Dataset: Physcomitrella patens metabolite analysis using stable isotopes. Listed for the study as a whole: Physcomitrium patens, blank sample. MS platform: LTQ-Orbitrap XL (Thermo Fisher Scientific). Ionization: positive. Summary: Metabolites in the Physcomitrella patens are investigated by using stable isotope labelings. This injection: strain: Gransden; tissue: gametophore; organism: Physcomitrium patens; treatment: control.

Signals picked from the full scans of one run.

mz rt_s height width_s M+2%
971.450 1330 2.5e5 10 -
1045.451 1330 2.0e5 21 22
395.178 1332 1.9e5 19 -
475.217 1332 1.3e5 11 -
622.287 1334 3.9e5 10 -
212.165 1334 3.2e5 8 -
403.160 1334 2.5e5 10 -
1029.456 1334 1.8e5 19 -
449.111 1336 4.4e5 21 -
445.171 1336 2.7e5 11 -
797.324 1336 1.9e5 22 -
815.355 1338 3.4e5 15 -
843.295 1338 2.8e5 15 12
395.202 1338 2.3e5 23 -
417.173 1338 2.1e5 19 -
839.354 1338 2.1e5 9 -
395.170 1338 1.4e5 13 -
341.160 1340 7.2e5 11 -
433.147 1340 3.3e5 17 -
834.433 1340 2.7e5 11 -
643.245 1340 2.2e5 9 -
237.149 1340 2.1e5 13 -
187.060 1340 2.0e5 17 -
131.507 1340 1.8e5 7 -
811.357 1340 1.4e5 11 -
197.344 1340 1.4e5 9 -
213.039 1340 1.3e5 11 -
455.224 1340 1.3e5 9 -
395.181 1342 5.2e5 11 -
377.172 1342 4.7e5 15 -
377.188 1342 4.7e5 13 90
315.180 1342 3.8e5 13 -
789.350 1342 3.8e5 9 -
809.308 1342 3.6e5 9 -
826.334 1342 2.7e5 9 27
470.223 1342 2.6e5 15 -
789.405 1342 2.1e5 9 -
395.205 1342 2.0e5 17 -
395.173 1342 2.0e5 8 -
127.039 1342 1.8e5 15 -
816.335 1342 1.8e5 11 -
1013.428 1342 1.5e5 9 -
789.322 1342 1.5e5 7 -
432.150 1344 3.3e5 10 -
388.223 1344 2.7e5 10 -
832.381 1344 2.0e5 25 -
490.228 1344 1.3e5 10 -
395.166 1344 1.3e5 15 -
288.290 1346 1.3e5 10 -
364.223 1347 6.7e5 10 -
351.201 1347 5.8e5 56 -
333.191 1347 3.0e5 45 -
282.097 1347 2.3e5 10 -
363.644 1347 1.3e5 10 -
380.192 1347 1.3e5 14 -
722.303 1350 8.6e5 20 9
822.320 1350 4.0e5 8 9
518.260 1350 1.6e5 10 -
127.112 1350 1.6e5 20 -
483.223 1352 3.0e5 10 -
489.197 1352 2.9e5 12 -
549.201 1352 2.8e5 10 -
438.197 1354 6.7e5 10 -
403.160 1354 6.6e5 10 -
637.251 1354 3.7e5 16 -
421.170 1354 2.2e5 12 -
648.267 1354 1.4e5 6 -
318.181 1354 1.3e5 8 -
385.149 1354 1.3e5 10 -
410.202 1356 5.6e5 14 -
145.122 1356 3.2e5 8 -
492.244 1356 1.7e5 10 -
475.218 1358 8.5e5 10 -
787.360 1358 2.9e5 10 -
633.256 1358 2.6e5 14 -
734.340 1358 2.4e5 10 -
804.386 1358 2.3e5 10 -
727.265 1358 2.1e5 65 -
869.402 1358 1.9e5 8 -
644.328 1358 1.8e5 11 -
266.102 1358 1.7e5 12 -
625.343 1358 1.3e5 25 -
181.122 1360 9.1e5 6 -
445.171 1360 8.5e5 11 -
839.354 1360 2.8e5 8 -
417.173 1360 2.0e5 11 -
462.197 1360 1.9e5 11 -
591.245 1360 1.6e5 9 -
843.295 1360 1.3e5 9 -
460.172 1361 5.7e5 9 -
346.213 1361 1.4e5 9 -
197.117 1363 1.5e5 12 -
387.213 1365 2.4e5 10 -
512.203 1365 2.0e5 12 -
342.155 1367 3.9e5 10 -
404.155 1367 3.0e5 10 -
657.277 1367 1.4e5 10 -
349.149 1369 7.0e5 9 -
203.121 1369 4.5e5 11 -
778.371 1369 2.2e5 8 -
331.139 1369 2.2e5 9 -
761.344 1369 1.6e5 8 -
287.055 1369 1.4e5 14 -
404.182 1373 8.8e5 9 -
577.266 1373 4.7e5 14 -
787.360 1373 3.7e5 11 -
804.387 1373 2.0e5 11 -
591.265 1373 1.7e5 9 -
393.167 1373 1.6e5 25 -
759.328 1373 1.4e5 7 -
375.165 1375 8.3e5 8 -
145.122 1375 8.0e5 10 -
357.154 1375 2.5e5 8 -
431.131 1375 2.3e5 8 -
603.245 1375 1.5e5 12 -
796.350 1375 1.4e5 7 -
473.202 1375 1.4e5 12 -
785.344 1376 8.0e5 8 -
802.370 1376 6.5e5 8 -
447.095 1376 2.6e5 10 -
440.182 1376 2.5e5 8 -
468.208 1376 1.4e5 8 -
748.319 1378 6.0e5 8 9
412.181 1378 2.9e5 10 -
377.144 1378 2.8e5 10 -
395.155 1378 2.1e5 8 -
409.207 1378 1.9e5 21 -
667.261 1381 7.0e5 13 -
958.482 1381 1.4e5 8 -
623.255 1382 4.4e5 8 -
360.210 1382 3.9e5 9 -
360.243 1382 3.7e5 9 -
360.248 1382 3.1e5 9 -
430.171 1382 2.9e5 8 -
395.134 1382 2.8e5 8 -
522.756 1382 2.5e5 8 -
450.187 1382 1.5e5 10 -
413.144 1382 1.5e5 8 -
766.386 1382 1.4e5 13 -
360.187 1382 1.3e5 9 -
392.218 1384 5.1e5 10 -
436.212 1386 1.9e5 8 -
535.275 1387 5.9e5 8 -
657.277 1387 2.3e5 10 -
570.312 1387 1.5e5 13 -
804.387 1387 1.4e5 10 -
785.344 1389 8.9e5 6 23
145.122 1389 8.0e5 10 -
541.265 1389 6.1e5 10 -
375.165 1389 5.9e5 10 -
802.371 1389 5.2e5 6 -
523.254 1389 3.5e5 22 -
357.155 1389 3.2e5 10 -
576.302 1389 2.2e5 12 -
275.201 1389 2.0e5 22 -
815.355 1389 1.9e5 10 -
752.370 1389 1.8e5 29 -
825.339 1389 1.5e5 10 -
468.208 1389 1.3e5 6 -
183.181 1391 4.7e5 12 -
184.183 1391 3.8e5 7 -
183.179 1391 3.2e5 7 -
183.196 1391 1.7e5 10 -
183.171 1391 1.6e5 12 -
183.200 1391 1.5e5 10 -
428.360 1392 7.5e5 9 -
101.107 1392 3.3e5 10 -
183.189 1394 7.7e5 9 -
473.202 1394 4.2e5 9 -
422.670 1394 2.7e5 7 -
577.266 1394 2.4e5 10 -
183.177 1394 2.4e5 10 -
183.198 1394 1.9e5 9 -
354.176 1394 1.4e5 12 -
225.149 1396 4.5e5 9 -
609.256 1396 4.4e5 9 -
207.138 1396 3.4e5 11 -
183.192 1396 3.2e5 14 -
189.127 1396 2.6e5 11 -
417.176 1396 2.6e5 9 -
844.334 1396 2.4e5 9 -
321.108 1396 1.9e5 11 -
504.317 1396 1.8e5 18 -
789.375 1397 6.6e5 7 -
249.061 1397 5.9e5 11 -
231.050 1397 5.8e5 11 -
412.218 1397 4.4e5 11 -
440.249 1397 2.3e5 9 -
806.402 1397 1.6e5 7 -
129.127 1397 1.5e5 11 -
1454.657 1397 1.4e5 7 -
1196.901 1397 1.3e5 15 -
404.182 1399 7.7e5 9 -
1117.661 1399 7.2e5 11 -
827.355 1399 5.0e5 9 -
1193.700 1399 2.8e5 9 -
384.202 1399 2.4e5 14 -
1117.461 1399 2.3e5 12 -
1193.298 1399 2.1e5 7 -
844.381 1399 1.5e5 9 -
